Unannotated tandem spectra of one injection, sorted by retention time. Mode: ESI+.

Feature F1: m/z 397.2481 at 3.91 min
m/z: 299.1966 349.2027 333.2025 315.1917 395.2399 341.1392 388.2432 235.1338 237.1169 317.2054 119.0900 155.0276 261.1447 363.2498 231.0437 300.2040 141.0647 292.3189
intensity: 100 49 42 36 35 34 34 33 33 32 31 31 31 31 30 30 29 28

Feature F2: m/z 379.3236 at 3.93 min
m/z: 377.2289 377.1825 315.1982 360.1907 341.1593 235.1266 235.2059 377.2827 345.2383 377.0846 217.1562 277.2148 231.1225 121.1005 273.1050 299.1728 275.2050 317.6557
intensity: 100 22 21 18 18 17 16 14 14 14 13 12 11 11 11 11 11 11

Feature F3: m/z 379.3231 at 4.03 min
m/z: 377.2286 377.1807 188.0407 297.0974 331.2126 211.1781 139.0701 315.2032 320.0821 255.1728 359.1883 194.9127 351.2308 368.1926 125.0960 184.1295 281.2003 149.1289
intensity: 100 22 14 13 12 12 11 10 10 10 10 10 10 10 10 10 10 10

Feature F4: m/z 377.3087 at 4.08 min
m/z: 375.2133 275.1998 359.1891 133.1025 161.1319 357.1778 135.1164 241.1873 301.2025 277.2163 301.1749 279.7137 205.1253 149.0582 274.9851 357.1429 264.2045 294.6874
intensity: 100 27 24 17 17 16 16 15 14 13 13 12 12 12 12 11 11 11

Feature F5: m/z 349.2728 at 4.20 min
m/z: 223.1297 347.1831 155.1059 265.1440 224.1383 111.0817 347.2548 133.1089 221.0868 251.1181 291.1630 293.2126 206.1015 213.0896 189.0615 275.2046 280.0921 201.0934
intensity: 100 71 25 23 20 18 18 18 17 17 16 15 15 15 14 14 14 13

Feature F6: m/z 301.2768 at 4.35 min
m/z: 136.1129 284.2927 240.9944 257.1884 167.9480 255.0486 281.1500 224.0920 250.0683 285.2919 237.1043 243.1040 91.0562 224.9089 246.9943 162.9776 203.1821 161.0907
intensity: 100 55 52 49 47 45 45 42 42 42 41 41 41 40 40 39 39 38

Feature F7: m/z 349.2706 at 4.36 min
m/z: 347.2162 347.1793 303.1539 347.1277 249.0973 347.2484 275.1341 223.1258 291.2210 305.1839 289.1367 113.0941 331.1366 161.0757 205.0529 261.1898 326.6765 208.0267
intensity: 100 82 43 35 32 32 32 31 28 27 26 25 25 24 24 24 24 24

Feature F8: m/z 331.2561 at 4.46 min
m/z: 181.0972 171.0989 313.1844 197.1448 329.1754 118.9450 123.0883 130.0880 191.1427 105.0680 169.1292 315.2054 261.1263 312.2899 165.1217 167.1091 199.1278 139.1457
intensity: 100 94 94 89 89 87 85 85 85 84 84 84 81 79 77 77 77 76

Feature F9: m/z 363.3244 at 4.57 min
m/z: 361.2364 361.1970 315.1906 360.2128 315.2502 145.1091 281.1550 237.1364 273.1193 205.0852 325.2125 343.1836 123.1194 181.1966 223.1603 317.1431 163.1489 190.1238
intensity: 100 15 11 10 9 9 9 8 8 8 8 8 8 8 7 7 7 7

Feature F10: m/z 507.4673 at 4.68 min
m/z: 265.1778 266.1763 283.1858 505.2151 119.0840 176.8518 384.2603 314.1382 423.1195 504.3490 308.2659 446.2281 189.1647 304.7580 267.1784 129.0712 358.9978 75.9926
intensity: 100 36 20 15 13 13 12 12 11 11 11 11 10 10 10 10 10 10

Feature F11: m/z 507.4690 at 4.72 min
m/z: 265.1772 266.1815 505.4167 343.1067 283.1876 176.0697 305.1720 385.0882 291.1985 337.1839 505.7145 273.1855 421.3049 436.8967 372.7102 221.0688 418.2637 267.0930
intensity: 100 14 11 10 10 9 9 9 9 9 8 8 8 8 8 8 8 8

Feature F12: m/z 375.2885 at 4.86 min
m/z: 373.1944 329.1717 229.1206 357.2077 288.1728 193.0810 289.1758 330.1702 247.1647 352.3240 309.1449 173.1073 201.1191 275.2358 135.0925 207.0713 226.1065 373.1586
intensity: 100 99 84 73 47 46 45 44 37 36 35 34 34 34 33 33 33 33

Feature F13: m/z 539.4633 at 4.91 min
m/z: 325.1600 327.1643 155.0688 193.0847 326.1591 238.1530 462.3071 497.7743 203.0824 413.2225 221.0549 133.1042 537.2560 125.0929 292.0737 211.0933 355.2172 149.0917
intensity: 100 19 18 18 15 12 12 12 11 11 11 11 11 10 10 10 9 9

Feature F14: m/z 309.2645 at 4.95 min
m/z: 149.0932 207.0990 166.0932 293.2087 291.1924 307.2264 263.1646 268.2275 307.1570 169.1333 250.2207 150.0953 235.1249 257.1919 307.1873 135.0800 307.3209 155.1062
intensity: 100 89 38 22 20 19 13 12 12 12 11 10 9 9 9 9 9 9

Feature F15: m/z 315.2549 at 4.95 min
m/z: 313.1731 183.1375 313.6787 141.0876 105.0322 277.2130 271.1650 237.1473 304.7082 133.0998 221.2239 171.1135 259.1997 155.1028 181.0533 229.0698 295.2198 91.0547
intensity: 100 34 15 14 12 12 11 11 11 11 11 10 10 10 10 10 10 10

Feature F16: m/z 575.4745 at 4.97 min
m/z: 291.1926 292.1945 309.2023 325.1652 306.1443 405.1693 573.4180 187.0240 267.1205 328.1531 226.2208 355.2216 255.0584 261.1382 307.1622 343.1801 131.0861 208.1412
intensity: 100 26 14 7 4 4 4 4 4 3 3 3 3 3 3 3 3 3

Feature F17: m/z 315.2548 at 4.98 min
m/z: 313.1754 307.1573 193.0822 288.2036 295.2178 184.1561 141.0971 304.2220 191.0399 137.1310 147.0484 272.2965 95.0856 180.9649 135.0844 156.1338 197.1605 211.0631
intensity: 100 24 19 18 17 17 16 15 15 15 14 14 13 13 13 13 13 13

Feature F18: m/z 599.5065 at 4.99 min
m/z: 313.1750 333.2050 291.1923 331.1835 315.1926 314.1805 597.3373 325.2373 334.2077 109.1024 311.2182 388.1420 305.7197 325.1798 307.1721 309.2026 209.0608 296.1998
intensity: 100 77 53 23 21 20 16 15 14 13 12 12 12 11 11 11 10 10

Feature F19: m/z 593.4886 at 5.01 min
m/z: 325.2345 291.1922 326.2382 309.2043 325.1702 207.0990 307.1559 343.1804 292.1936 591.3851 591.3932 575.3521 341.1379 591.3314 219.7584 149.0919 324.1196 339.1273
intensity: 100 53 38 31 16 13 11 11 9 8 6 5 5 5 5 4 4 4

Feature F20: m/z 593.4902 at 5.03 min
m/z: 325.2344 291.1911 309.2051 325.1712 326.2410 343.1779 308.1665 207.0970 575.3656 591.3838 292.1939 309.2363 176.0784 313.1762 137.1308 149.0941 590.3474 225.0757
intensity: 100 61 45 28 27 25 16 15 12 12 10 10 9 9 9 9 9 9

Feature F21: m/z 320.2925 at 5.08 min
m/z: 273.0943 201.0824 293.2137 318.2014 211.0616 211.1050 137.1144 242.1149 247.1565 259.2151 257.1880 305.2669 312.0950 318.2362 229.0692 277.0941 179.1037 265.1949
intensity: 100 92 89 87 82 82 75 72 72 72 70 70 70 69 66 66 64 64

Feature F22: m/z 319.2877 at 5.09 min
m/z: 317.2078 245.1525 259.1768 278.1220 307.1542 215.1836 188.1300 291.1833 301.2408 191.1110 267.2171 211.0618 198.1308 231.0975 137.0585 177.1599 229.0754 261.1763
intensity: 100 92 67 59 59 56 55 53 52 51 51 49 48 48 46 46 45 45

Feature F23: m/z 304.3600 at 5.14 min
m/z: 236.1055 155.0088 227.1454 299.8842 212.2371 181.1274 259.2081 261.1048 281.1691 149.1325 155.0856 235.1984 189.0886 132.0888 241.8420 302.6990 122.1040 196.0966
intensity: 100 98 89 87 86 80 80 80 80 78 78 75 73 70 69 69 67 67

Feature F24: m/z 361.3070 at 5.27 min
m/z: 359.2209 135.1222 179.1112 343.1769 161.0921 207.0186 165.9874 201.1270 187.1292 344.2615 261.1497 279.1009 298.1466 105.0725 150.0524 173.1304 229.0830 317.2039
intensity: 100 43 39 37 37 36 35 34 33 33 32 32 32 31 31 31 31 31

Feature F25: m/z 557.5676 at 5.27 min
m/z: 555.3242 147.1176 197.1847 385.3267 555.2584 279.2298 259.2753 172.0457 247.1433 304.1165 525.2250 157.1017 325.1737 474.3101 540.4514 219.1325 341.2236 479.2412
intensity: 100 56 53 52 51 48 48 46 45 43 43 43 43 43 42 41 41 41

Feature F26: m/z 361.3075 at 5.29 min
m/z: 359.2161 281.2437 295.1442 359.1546 323.2352 129.0714 287.2602 280.2452 235.1034 325.2129 286.1349 154.9814 302.1035 317.2107 340.1937 349.6909 149.0424 177.1776
intensity: 100 46 41 39 36 32 32 30 29 29 26 25 25 25 25 25 24 24

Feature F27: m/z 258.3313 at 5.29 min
m/z: 256.2371 211.2083 131.0888 163.1516 181.9529 239.0956 238.2260 240.2661 97.0998 151.0678 220.1083 215.0776 86.0202 256.3151 243.2023 111.1145 215.0455 256.2629
intensity: 100 72 65 61 61 60 55 55 54 54 53 51 48 46 45 43 42 40

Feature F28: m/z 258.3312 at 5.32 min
m/z: 256.2994 243.2079 142.1332 208.1110 238.2268 173.1327 254.9580 134.9555 161.1372 173.0594 210.9508 240.2690 256.1572 135.0156 219.1021 239.1445 128.0425 189.1648
intensity: 100 65 53 50 45 44 44 43 43 39 39 39 39 38 38 38 37 36

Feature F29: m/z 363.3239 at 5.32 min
m/z: 361.2327 135.0503 215.0511 289.2226 286.0640 300.0903 219.1497 290.2251 233.1517 209.1197 242.2810 325.1802 171.0003 288.2725 109.1037 156.9894 307.1584 343.2237
intensity: 100 12 12 11 11 11 11 11 10 10 10 9 9 9 9 9 9 9

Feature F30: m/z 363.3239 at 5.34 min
m/z: 361.2333 305.2437 207.1391 267.2130 282.1703 149.0034 175.1282 328.2193 219.1409 289.1719 344.2535 168.0935 226.9201 287.0948 175.1467 293.2108 233.1517 344.2276
intensity: 100 20 14 14 13 13 13 12 11 11 11 11 11 11 11 11 10 10

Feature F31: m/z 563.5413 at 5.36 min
m/z: 293.2084 294.2124 291.1926 292.1996 295.2151 293.2624 225.2178 334.2259 139.9875 367.1721 202.1042 293.2915 276.2093 313.1693 532.2655 371.2784 165.0581 307.1528
intensity: 100 25 13 3 3 2 1 1 1 1 1 1 1 1 1 1 1 1

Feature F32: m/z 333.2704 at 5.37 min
m/z: 293.2082 294.2096 331.2198 331.1897 249.1835 299.2041 253.1863 141.0867 135.1197 121.0004 232.1351 258.2858 315.1125 331.6564 299.7010 311.2217 123.1040 275.0069
intensity: 100 24 10 10 9 8 7 7 7 7 6 6 6 6 6 6 6 6

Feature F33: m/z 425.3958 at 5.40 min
m/z: 309.1740 327.1826 416.2993 253.2140 299.2061 225.2205 290.1967 217.1937 328.1855 345.1963 235.2086 289.1856 290.7010 271.1784 299.7050 291.1621 137.0952 236.2133
intensity: 100 55 41 35 33 30 27 23 21 20 19 17 17 17 16 16 15 14

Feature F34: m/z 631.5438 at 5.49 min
m/z: 293.2084 361.1963 294.2118 362.1989 361.2350 363.2476 359.2195 295.2138 360.2204 365.2398 275.2014 366.2594 271.2318 90.9743 563.4321 363.2002 359.1612 349.1994
intensity: 100 42 17 9 6 6 4 2 2 1 1 1 1 1 1 1 1 1

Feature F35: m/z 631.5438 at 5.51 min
m/z: 293.2085 361.1962 294.2112 363.2480 361.2327 362.2005 295.2135 364.2545 563.4266 359.2142 365.2643 233.1488 358.2039 189.1266 497.3016 628.4272 337.1815 253.2108
intensity: 100 28 19 14 8 7 4 3 3 3 2 2 2 2 2 2 2 1

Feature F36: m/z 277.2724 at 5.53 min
m/z: 275.1988 229.2009 219.1719 121.1008 235.2058 123.0783 254.1266 107.0863 150.1327 275.1140 199.1423 259.2047 119.0799 151.1413 238.2349 131.0866 227.7393 140.1171
intensity: 100 85 72 71 70 65 56 55 54 54 50 48 46 46 46 45 45 43

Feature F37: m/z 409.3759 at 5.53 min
m/z: 407.2861 391.2568 343.1489 179.9482 327.1810 125.0479 325.1359 137.0603 187.0561 352.2816 155.0185 296.1227 188.0283 229.0232 281.1687 282.0936 311.1973 207.0133
intensity: 100 43 40 38 37 36 36 36 34 34 34 34 33 33 33 32 32 32

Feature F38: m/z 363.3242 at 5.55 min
m/z: 361.2339 293.2122 279.2301 350.1262 215.1797 135.0781 317.2248 195.1417 206.1410 261.1526 223.1094 267.1741 285.0824 286.2998 325.7153 361.4301 184.0118 272.0847
intensity: 100 83 27 21 20 18 18 18 18 18 17 17 17 17 17 17 16 16

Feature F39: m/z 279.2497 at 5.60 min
m/z: 277.2164 149.1309 123.1145 263.2349 259.2023 241.1924 109.1042 237.2187 137.1352 277.1762 271.1274 197.9873 177.1327 220.9387 238.1114 196.0992 139.1086 107.0857
intensity: 100 40 30 22 20 19 18 17 16 16 15 15 15 14 14 14 14 14

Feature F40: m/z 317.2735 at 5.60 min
m/z: 315.1942 315.2241 279.1940 115.0414 151.0973 193.0877 299.1951 315.1207 155.1574 258.2861 253.2393 296.7018 131.0832 180.1832 216.1647 265.1293 107.0828 188.1239
intensity: 100 84 36 31 30 30 27 25 24 24 24 24 23 23 23 23 22 22

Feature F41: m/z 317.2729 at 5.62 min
m/z: 315.1894 315.2324 279.1931 189.1652 149.1373 315.1024 185.0987 240.1399 234.1467 169.1275 297.6863 271.2258 251.1981 258.8717 105.0437 284.2535 111.1209 95.0870
intensity: 100 44 42 34 33 33 32 32 31 30 29 28 27 26 25 24 23 23

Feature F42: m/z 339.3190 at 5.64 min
m/z: 337.2339 279.1945 275.2009 159.1131 223.1367 161.1349 292.2017 270.7998 305.2419 237.1552 235.1646 170.9980 190.1241 319.2307 151.1095 163.1466 323.0958 225.0986
intensity: 100 37 14 12 11 11 10 10 10 10 10 10 10 10 9 9 9 9

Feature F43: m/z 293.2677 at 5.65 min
m/z: 277.2168 291.1932 193.1605 259.2052 241.1949 249.2197 160.1341 278.2170 249.1460 133.0985 107.0821 175.1496 179.1447 135.1148 195.1403 105.0682 191.1763 145.0985
intensity: 100 23 19 18 14 14 13 13 12 12 11 10 9 9 8 8 7 7

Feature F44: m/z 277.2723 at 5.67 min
m/z: 193.1594 259.2066 135.1170 175.1453 163.1491 109.1014 131.0870 133.1004 275.1623 208.0855 231.2108 149.1374 235.1036 121.0662 123.0799 149.0984 119.0857 275.1133
intensity: 100 83 68 58 57 54 52 52 49 40 39 38 34 34 34 34 32 32

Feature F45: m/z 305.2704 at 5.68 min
m/z: 171.1515 149.1275 295.1546 239.1388 297.2072 297.8716 231.1844 285.1733 285.2137 292.2051 117.0692 171.0474 120.0917 272.1900 241.1399 271.1765 243.1245 192.1212
intensity: 100 99 94 86 85 83 82 75 74 74 72 72 71 71 69 68 64 63

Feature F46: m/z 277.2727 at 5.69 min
m/z: 249.2207 193.1579 175.1488 109.1018 107.0836 259.2012 123.0778 261.2217 133.1023 123.1137 149.1368 135.1181 145.1022 191.1478 139.0265 207.2140 235.2046 137.1310
intensity: 100 97 63 62 54 48 35 32 31 30 29 27 26 25 23 23 23 22

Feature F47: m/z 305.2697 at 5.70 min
m/z: 303.2294 147.1177 93.0684 131.0913 161.1336 171.8656 239.1297 257.1874 155.1368 213.2376 296.1641 187.1466 151.1072 174.1268 285.0862 292.0999 136.1140 247.0808
intensity: 100 84 52 51 47 46 45 45 43 42 41 39 38 38 38 38 37 37

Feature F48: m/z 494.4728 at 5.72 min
m/z: 336.2428 336.7440 318.2300 327.2370 337.2451 318.7303 327.7362 327.1851 309.1705 169.1067 339.2450 357.2480 178.1078 304.2121 313.7240 333.1882 398.2049 209.0801
intensity: 100 54 22 19 16 15 15 14 13 12 10 10 7 7 7 7 7 7

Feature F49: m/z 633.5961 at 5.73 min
m/z: 339.2511 317.2088 318.2123 340.2536 339.1916 319.2147 341.2553 299.2530 340.1944 341.2082 336.7444
intensity: 100 94 20 19 4 3 2 2 2 2 2

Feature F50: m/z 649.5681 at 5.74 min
m/z: 339.2516 336.2396 335.2195 340.2546 339.1889 336.7448 327.2365 318.2300 494.3727 337.2360 289.1765 341.2553 309.2255 333.2012 327.7398 317.2060 333.1700 340.1952
intensity: 100 21 18 17 12 7 5 5 4 3 3 3 2 2 2 2 2 2

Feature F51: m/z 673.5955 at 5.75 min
m/z: 339.2504 357.2007 361.2337 359.2189 358.2020 363.1945 317.2073 377.2269 340.2549 311.1602 378.2339 339.1881 359.1802 233.0796 289.1749 375.2044 312.1589 362.2389
intensity: 100 93 88 34 33 28 22 22 18 18 18 17 15 14 14 13 12 11

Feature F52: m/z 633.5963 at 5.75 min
m/z: 339.2508 317.2095 340.2527 318.2116 339.1911 341.2042 341.2551 335.2179 319.2167 340.1942 299.2586 323.2189 281.2473 321.2433 606.3567
intensity: 100 65 25 18 5 5 3 3 3 2 1 1 1 1 1

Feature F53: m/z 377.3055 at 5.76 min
m/z: 317.2007 161.0538 234.1590 129.0671 375.2172 361.3173 147.1201 123.0888 135.1153 275.2029 222.1353 223.0853 237.0328 355.1599 361.2454 293.2164 121.0619 212.1002
intensity: 100 80 80 77 73 66 55 53 53 53 51 50 49 49 49 48 47 47

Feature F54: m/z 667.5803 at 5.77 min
m/z: 357.2024 311.1577 351.2108 339.2501 359.2183 351.1843 377.2290 665.4042 358.2014 352.1921 293.1410 349.2010 270.1553 334.1775 349.2327 333.1694 287.1291 291.1621
intensity: 100 40 36 36 35 34 29 28 27 27 24 23 22 19 18 18 18 16

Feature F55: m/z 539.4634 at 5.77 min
m/z: 325.1618 199.0562 326.1670 251.1234 537.3470 239.1913 351.1850 176.1148 508.5379 200.0590 249.1568 263.1311 201.0735 150.0646 524.6918 278.1710 193.0629 204.0924
intensity: 100 67 43 25 23 21 21 19 18 18 17 17 17 16 16 16 15 15

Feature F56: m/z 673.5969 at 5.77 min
m/z: 339.2502 377.2312 357.2009 359.2173 361.2355 358.2045 339.1888 363.1921 340.2481 379.2408 311.1575 377.2765 335.2205 317.2090 335.1580 362.2349 381.2022 360.2127
intensity: 100 94 81 55 55 49 25 24 22 19 18 16 15 15 14 14 14 14

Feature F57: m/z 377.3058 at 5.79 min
m/z: 375.2086 235.1289 317.2746 281.1528 250.1552 317.2052 170.0859 260.8924 249.1397 161.0515 214.1653 125.0612 137.0627 357.1365 264.1807 312.0474 334.2527 360.2378
intensity: 100 58 47 45 40 40 39 39 37 37 37 36 36 36 35 35 35 35

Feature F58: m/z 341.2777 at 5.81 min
m/z: 339.2516 339.1893 275.1998 163.0806 285.2184 277.2162 199.0639 299.1661 237.1828 284.2736 139.0804 279.1971 107.0890 111.1145 221.1576 219.1824 100.9909 155.1029
intensity: 100 43 11 9 8 7 6 6 6 5 5 5 5 5 5 4 4 4

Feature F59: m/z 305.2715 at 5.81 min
m/z: 303.2292 179.1052 165.0941 207.1376 137.0590 277.2125 123.1152 167.1123 189.0939 302.1659 300.0942 135.1187 187.1182 194.0704 231.0634 303.1301 119.0875 193.1226
intensity: 100 50 41 29 25 23 21 21 21 21 20 20 19 19 19 19 18 18

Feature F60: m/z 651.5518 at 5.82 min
m/z: 339.1912 335.2188 317.2090 340.1940 339.2503 336.2218 341.2058 289.1753 649.4514 357.1982 337.2256 318.2094 311.1605 362.2367 359.2121 343.2240 465.2304 361.2337
intensity: 100 62 50 48 38 38 35 23 23 18 18 16 14 13 13 11 11 11

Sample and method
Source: Cyanobacteria
Mass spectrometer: maXis
Preparation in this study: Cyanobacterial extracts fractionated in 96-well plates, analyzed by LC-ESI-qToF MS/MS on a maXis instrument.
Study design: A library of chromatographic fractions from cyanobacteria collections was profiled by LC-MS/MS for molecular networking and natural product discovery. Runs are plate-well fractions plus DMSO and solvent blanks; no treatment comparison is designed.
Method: LC-ESI-qToF MS/MS, maXis
Study: Cyanobacteria
